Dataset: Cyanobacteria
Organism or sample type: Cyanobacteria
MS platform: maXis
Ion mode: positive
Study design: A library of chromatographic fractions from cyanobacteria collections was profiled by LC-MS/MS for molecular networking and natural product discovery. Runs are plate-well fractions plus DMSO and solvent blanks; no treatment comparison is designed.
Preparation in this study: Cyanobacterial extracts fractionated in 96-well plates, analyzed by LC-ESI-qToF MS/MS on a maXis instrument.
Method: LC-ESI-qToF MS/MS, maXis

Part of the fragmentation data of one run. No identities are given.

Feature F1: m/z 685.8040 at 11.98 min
124.047=0.08
150.125=0.11
158.961=0.12
197.966=0.07
202.991=0.07
208.950=0.07
226.952=0.15
231.141=0.08
244.931=0.07
248.170=0.13
271.086=0.08
272.095=0.07
284.269=0.06
287.161=0.08
289.175=0.19
290.187=0.06
311.298=0.06
329.212=0.19
331.200=0.06
333.957=0.07
338.144=0.07
341.011=0.08
342.316=0.08
357.245=0.07
401.193=0.07
410.270=0.07
447.896=0.09
479.162=0.07
515.891=0.07
529.032=0.08
566.895=0.10
639.535=0.09
683.330=0.07
683.434=1.00
683.550=0.07
683.656=0.17

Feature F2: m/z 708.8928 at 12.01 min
226.951=0.06
327.081=0.03
363.170=0.03
439.204=0.18
440.209=0.11
494.556=0.04
495.267=1.00
496.269=0.26
497.265=0.07
551.328=0.29
551.410=0.04
552.331=0.17
553.332=0.04
607.389=0.18
608.390=0.11
641.850=0.04
663.454=0.53
664.456=0.23
665.458=0.11
706.565=0.04

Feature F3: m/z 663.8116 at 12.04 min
129.986=0.09
158.967=0.10
226.951=0.15
237.107=0.08
270.985=0.10
282.279=0.08
283.262=0.12
308.876=0.09
311.292=0.16
326.203=0.08
329.196=0.08
364.176=0.10
383.142=0.30
384.151=0.13
384.279=0.08
402.952=0.08
439.203=0.54
440.204=0.12
441.684=0.09
442.206=0.08
462.186=0.08
495.266=1.00
496.271=0.37
504.525=0.11
542.093=0.10
542.866=0.08
551.324=0.16
552.326=0.11
602.731=0.10
607.390=0.44
608.385=0.13
609.399=0.12
645.543=0.08
660.566=0.09
661.480=0.15
661.551=0.10

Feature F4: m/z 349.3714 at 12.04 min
148.004=0.61
160.124=0.49
197.208=0.50
201.079=0.60
228.165=0.50
314.305=0.63
347.192=0.46
347.216=0.63
347.254=1.00
347.314=0.89

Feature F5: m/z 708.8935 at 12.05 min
383.137=0.03
439.203=0.36
440.207=0.08
495.266=1.00
496.269=0.30
497.271=0.08
551.329=0.58
552.332=0.24
553.329=0.06
607.392=0.20
608.390=0.06
663.454=0.72
664.457=0.33
665.461=0.09

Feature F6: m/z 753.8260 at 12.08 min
94.064=0.12
173.070=0.04
184.893=0.04
191.919=0.04
226.949=0.10
284.938=0.04
294.948=0.03
305.176=0.04
320.852=0.04
333.951=0.04
419.256=0.06
419.754=0.04
424.296=0.04
429.174=0.04
430.920=0.03
442.280=0.03
480.990=0.04
482.374=0.03
507.194=0.03
561.126=0.05
566.896=0.04
589.904=0.04
622.896=0.04
664.467=0.07
685.438=1.00
686.438=0.45
686.535=0.04
686.592=0.04
687.445=0.06
687.557=0.03
703.436=0.05
707.370=0.04
712.841=0.04
749.979=0.05
751.442=0.04
751.537=0.10

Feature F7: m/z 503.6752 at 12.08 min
123.099=0.46
161.015=0.46
172.118=0.40
184.888=0.39
226.949=0.53
228.955=0.39
240.271=0.46
247.207=0.52
250.994=0.51
273.131=0.47
300.964=0.47
312.926=0.52
320.864=0.51
353.225=0.49
356.820=0.39
370.037=0.39
371.155=0.48
372.183=0.44
422.204=0.51
437.157=0.42
437.235=1.00
438.239=0.53
439.149=0.31
457.265=0.39
465.312=0.53
501.181=0.40
501.338=0.88
501.473=0.56
501.525=0.61

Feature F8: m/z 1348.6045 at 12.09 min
158.961=0.04
175.088=0.04
223.045=0.03
226.950=0.04
265.966=0.03
362.926=0.03
379.899=0.03
396.914=0.03
401.928=0.03
428.119=0.03
447.904=0.04
498.903=0.03
527.918=0.04
566.871=0.05
663.457=0.03
669.870=0.03
671.238=0.04
685.435=1.00
685.507=0.04
686.288=0.03
686.438=0.57
687.443=0.09
690.947=0.03
703.461=0.03
731.483=0.04
741.856=0.03
785.578=0.03
877.512=0.03
926.540=0.04
949.333=0.03
968.820=0.03
1017.806=0.04
1165.047=0.03
1206.030=0.04
1332.299=0.04
1346.388=0.03

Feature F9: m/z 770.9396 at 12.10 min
92.053=0.06
107.076=0.04
108.081=1.00
109.084=0.12
110.061=0.04
110.086=0.04
130.157=0.05
158.962=0.14
185.140=0.04
200.985=0.05
226.950=0.30
227.954=0.04
243.946=0.04
302.982=0.04
320.863=0.04
359.071=0.04
362.922=0.15
430.909=0.17
436.227=0.05
440.221=0.04
441.268=0.18
441.771=0.06
442.272=0.04
444.811=0.06
489.247=0.04
498.900=0.25
499.402=0.05
515.244=0.07
541.360=0.04
564.521=0.04
564.606=0.04
566.890=0.16
567.893=0.05
634.876=0.09
685.437=0.04
768.569=0.05

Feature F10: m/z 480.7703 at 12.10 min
159.152=0.27
200.196=0.38
226.954=0.32
229.242=0.29
242.002=0.31
243.940=0.35
254.292=0.28
256.263=0.43
256.292=0.33
257.268=0.36
261.130=0.33
276.942=0.34
282.311=0.31
283.329=0.34
309.109=0.27
313.134=0.27
325.079=0.29
326.350=0.26
343.213=0.29
343.999=0.31
345.902=0.31
433.339=0.29
441.131=0.31
441.301=1.00
442.301=0.56
443.311=0.47
446.803=0.33
447.265=0.29
466.408=0.28
467.233=0.26
477.503=0.30
478.151=0.29
478.252=0.34
478.302=0.35
478.343=0.36
479.203=0.31

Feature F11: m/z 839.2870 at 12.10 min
130.994=0.09
144.074=0.10
159.964=0.09
173.078=1.00
174.081=0.27
174.125=0.17
175.121=0.18
176.143=0.13
177.137=0.08
182.164=0.08
226.950=0.78
227.964=0.08
256.980=0.12
279.208=0.08
294.945=0.14
301.224=0.10
335.265=0.08
362.929=0.09
388.878=0.09
410.260=0.09
430.918=0.20
472.927=0.09
491.251=0.09
498.899=0.10
511.857=0.08
566.885=0.26
629.090=0.08
634.875=0.13
635.536=0.16
635.876=0.10
670.394=0.09
685.451=0.15
702.858=0.18
770.850=0.14
772.510=0.09
837.713=0.09

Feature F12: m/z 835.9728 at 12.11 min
158.125=0.07
158.964=0.20
167.200=0.07
170.024=0.06
173.078=1.00
174.083=0.30
174.105=0.10
175.122=0.16
176.141=0.14
177.144=0.10
198.087=0.06
226.952=0.33
227.209=0.07
243.937=0.06
265.960=0.09
294.942=0.12
301.215=0.07
357.806=0.06
362.922=0.11
393.198=0.06
428.297=0.06
430.915=0.08
497.337=0.07
523.927=0.06
563.885=0.07
566.891=0.23
634.870=0.11
643.669=0.07
685.435=0.07
687.476=0.06
702.864=0.14
771.477=0.09
802.042=0.06
812.885=0.07
831.648=0.06
832.494=0.08

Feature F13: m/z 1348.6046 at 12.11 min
158.961=0.04
226.954=0.04
323.166=0.05
362.928=0.04
369.246=0.05
401.945=0.04
420.882=0.05
430.914=0.08
498.901=0.06
499.905=0.04
521.934=0.04
546.027=0.04
605.890=0.04
615.329=0.05
634.941=0.04
652.878=0.05
655.167=0.05
667.384=0.05
668.886=0.06
685.439=1.00
685.593=0.05
686.140=0.04
686.442=0.25
687.440=0.13
691.927=0.04
702.849=0.06
719.861=0.04
753.161=0.05
993.048=0.05
1017.218=0.05
1017.288=0.04
1029.718=0.05
1054.799=0.05
1168.597=0.05
1245.806=0.04
1346.749=0.04

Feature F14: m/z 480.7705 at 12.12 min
122.124=0.21
135.150=0.21
175.129=0.31
194.237=0.23
215.066=0.23
227.006=0.38
228.287=0.46
279.253=0.21
299.339=0.26
308.070=0.26
311.267=0.22
315.249=0.29
329.225=0.24
337.296=0.23
359.204=0.24
360.298=0.26
411.324=0.25
413.368=0.24
422.243=0.28
439.240=0.28
441.236=0.26
441.401=1.00
442.410=0.47
446.406=0.32
471.314=0.23
478.351=0.22
478.413=0.43
478.535=0.21
478.896=0.24

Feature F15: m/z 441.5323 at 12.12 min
173.026=0.35
176.112=0.36
177.118=0.32
217.160=0.39
244.003=0.32
261.177=0.43
357.246=0.30
371.255=1.00
397.345=0.39
399.299=0.34
399.353=0.32
439.339=0.61
439.427=0.68

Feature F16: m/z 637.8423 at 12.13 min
122.129=0.12
158.905=0.16
159.001=0.41
161.016=0.13
165.051=0.17
227.005=0.75
229.010=0.15
279.265=0.22
280.275=0.15
296.965=0.13
301.242=0.12
334.022=0.14
334.361=0.12
363.017=1.00
363.076=0.21
365.025=0.13
369.053=0.13
371.250=0.13
375.306=0.15
380.357=0.16
381.386=0.20
382.410=0.14
383.398=0.20
431.017=0.42
432.013=0.19
472.298=0.15
500.071=0.13
507.261=0.13
511.707=0.16
553.438=0.12
558.477=0.13
573.636=0.13
573.673=0.15
582.413=0.13
634.584=0.13
635.576=0.13

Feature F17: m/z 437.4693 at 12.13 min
163.048=0.43
165.053=0.64
166.052=0.41
167.056=0.53
172.155=0.53
195.172=0.43
218.144=0.50
218.973=0.41
299.119=0.42
301.031=0.46
301.256=0.40
301.294=0.39
323.263=0.51
336.233=0.41
356.261=0.70
357.227=0.38
371.256=1.00
371.292=0.40
372.248=0.42
395.471=0.42
396.303=0.39
399.309=0.33
406.321=0.62
409.949=0.45
421.462=0.41

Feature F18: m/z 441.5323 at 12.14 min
129.085=0.34
138.076=0.37
165.133=0.34
173.112=0.40
186.137=0.32
187.099=0.31
217.157=0.37
227.007=0.25
239.200=0.37
243.997=0.34
275.179=0.48
282.253=0.38
305.053=0.43
315.232=0.28
326.839=0.41
327.905=0.33
347.231=0.43
349.172=0.38
357.249=0.39
367.289=0.43
371.253=1.00
372.259=0.35
374.331=0.35
374.385=0.31
375.348=0.31
389.268=0.34
398.492=0.32
399.303=0.34
399.349=0.78
439.246=0.41
439.346=0.74
439.400=0.34

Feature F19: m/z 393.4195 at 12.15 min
159.005=0.41
161.183=0.40
175.998=0.68
191.014=1.00
197.240=0.45
200.188=0.54
271.150=0.48
324.064=0.48
327.959=0.55
333.248=0.52
347.323=0.46
351.287=0.47
379.411=0.47
391.299=0.84

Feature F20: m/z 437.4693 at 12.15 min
133.021=0.61
159.000=0.55
227.268=0.53
231.060=0.39
241.167=0.53
244.012=0.52
271.222=0.39
300.969=0.64
301.042=0.41
301.290=0.37
302.046=0.34
303.061=0.58
305.233=0.52
311.259=0.46
321.940=0.38
332.275=0.38
337.215=0.47
357.302=0.51
369.049=0.48
371.253=0.98
391.343=0.49
393.428=0.51
435.329=0.29
435.855=1.00

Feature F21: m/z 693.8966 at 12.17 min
129.984=0.37
158.961=0.37
187.108=0.36
205.175=0.39
226.950=0.37
227.953=0.39
293.215=0.36
303.141=0.64
310.273=0.39
311.297=0.72
320.863=0.41
362.928=0.38
381.098=0.41
389.263=0.37
401.932=0.36
405.137=0.34
420.883=0.59
430.916=0.41
447.896=0.44
469.237=0.52
486.902=0.51
495.276=0.72
498.891=0.65
551.269=0.34
559.922=0.39
567.497=0.36
581.369=0.35
606.442=0.37
656.532=0.37
663.452=0.50
688.914=0.34
690.632=0.34
691.416=0.44
691.455=0.36
691.504=1.00
691.557=0.52

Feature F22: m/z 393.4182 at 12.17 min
99.041=0.47
149.024=0.56
158.965=0.39
167.066=0.36
172.123=0.67
186.991=0.37
190.898=0.34
198.056=0.53
226.948=1.00
227.200=0.35
227.959=0.40
282.314=0.41
287.111=0.42
325.078=0.50
331.226=0.36
352.201=0.36
352.399=0.42
367.161=0.35
377.325=0.36
378.191=0.34
391.200=0.55
391.294=0.58
391.307=0.34
391.352=0.42
391.389=0.38

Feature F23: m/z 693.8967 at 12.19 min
107.965=0.44
129.987=0.41
184.131=0.45
200.948=0.44
226.949=0.74
265.217=0.55
284.938=0.44
290.937=0.42
303.135=1.00
304.158=0.51
309.279=0.60
311.296=0.94
312.308=0.47
332.204=0.55
340.182=0.42
352.380=0.40
420.898=0.42
440.324=0.42
487.961=0.47
491.929=0.46
496.323=0.49
550.129=0.52
552.339=0.48
559.007=0.50
572.546=0.45
581.406=0.43
624.501=0.50
625.402=0.42
690.537=0.85
690.786=0.51
691.447=0.56
691.495=0.71
691.751=0.43
691.952=0.47
692.202=0.44
692.370=0.63

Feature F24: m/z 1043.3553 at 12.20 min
123.048=0.10
158.961=0.10
205.913=0.08
226.950=1.00
253.056=0.12
264.060=0.08
302.983=0.09
329.082=0.10
346.956=0.10
362.922=0.36
383.241=0.09
386.269=0.10
430.911=0.16
442.359=0.10
494.571=0.12
495.566=0.13
513.310=0.12
571.242=0.10
598.414=0.12
605.125=0.08
690.330=0.09
691.229=0.11
708.476=0.10
732.791=0.10
738.781=0.08
748.808=0.09
769.677=0.11
770.841=0.19
838.361=0.10
838.804=0.14
839.834=0.09
869.034=0.10
906.825=0.17
942.828=0.10
974.814=0.12
994.821=0.09

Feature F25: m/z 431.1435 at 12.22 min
90.978=0.03
158.964=0.14
175.041=0.04
207.830=0.04
226.951=1.00
227.949=0.04
232.051=0.03
260.058=0.03
260.080=0.03
294.938=0.09
323.982=0.03
353.233=0.04
362.926=0.07
415.259=0.04
428.252=0.05
428.286=0.04
428.891=0.03
429.214=0.03
429.315=0.12

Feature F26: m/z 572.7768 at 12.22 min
150.133=0.46
158.958=0.36
162.995=0.30
173.075=0.33
217.078=0.30
226.948=0.28
230.010=0.43
232.130=0.39
296.300=0.35
301.212=0.36
305.177=0.27
330.275=0.30
336.173=0.37
343.257=0.36
352.034=0.26
353.005=0.27
371.161=0.54
372.967=0.29
395.201=0.27
399.249=0.28
420.164=0.28
436.958=0.30
437.154=0.35
493.343=0.28
507.137=0.29
527.024=0.28
527.316=0.32
530.525=0.50
531.275=0.31
540.366=0.32
566.892=0.32
569.310=1.00
569.486=0.27
570.231=0.30
570.311=0.30
570.379=0.55

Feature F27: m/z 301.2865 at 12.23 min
134.088=0.81
173.075=0.74
211.064=0.92
212.236=0.92
231.091=0.79
232.977=1.00
233.983=0.77
240.234=0.85
243.142=0.96
247.164=0.98
299.057=0.98

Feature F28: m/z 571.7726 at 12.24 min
151.143=0.13
178.135=0.16
179.089=0.12
185.138=0.15
194.118=0.12
200.953=0.12
207.169=0.12
226.970=0.13
243.938=0.13
250.988=0.13
263.092=0.13
265.961=0.22
269.315=0.14
271.972=0.13
275.267=0.12
279.191=0.13
293.202=0.12
300.960=0.16
369.166=0.13
369.897=0.12
375.200=0.13
393.208=0.13
402.960=0.14
436.789=0.12
437.185=0.15
439.162=0.18
476.170=0.13
483.972=0.13
507.141=0.21
541.334=0.14
569.316=1.00
569.492=0.14
569.601=0.15

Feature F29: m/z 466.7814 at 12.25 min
90.978=0.25
123.937=0.33
129.986=0.28
143.140=0.36
149.022=0.26
176.075=0.34
181.121=0.26
197.967=0.23
226.048=0.23
226.954=0.47
227.960=0.32
242.253=0.32
243.949=0.87
249.104=0.28
254.283=0.38
265.961=1.00
270.321=0.28
293.172=0.28
295.349=0.25
301.169=0.25
336.743=0.24
349.170=0.24
401.922=0.28
423.171=0.34
437.758=0.24
447.342=0.27
463.286=0.26
463.779=0.25
464.269=0.27
464.301=0.41
464.517=0.26
464.773=0.24
465.209=0.25
465.243=0.44

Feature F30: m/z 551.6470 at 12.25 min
111.040=0.55
137.007=0.52
149.121=0.64
155.105=0.63
176.072=0.47
185.078=0.49
215.094=0.64
217.197=0.49
226.251=0.71
226.961=0.60
254.290=0.60
268.289=0.57
275.158=0.49
282.308=0.51
283.115=0.52
283.319=0.61
298.357=0.47
312.245=0.52
379.902=0.49
406.939=0.48
415.321=0.60
430.929=0.60
464.535=0.55
481.264=1.00
482.280=0.60
485.306=0.71
486.339=0.51
505.246=0.47
508.552=0.46
509.551=0.81
518.333=0.51
519.325=0.66
543.377=0.49
549.469=0.49
549.620=0.55
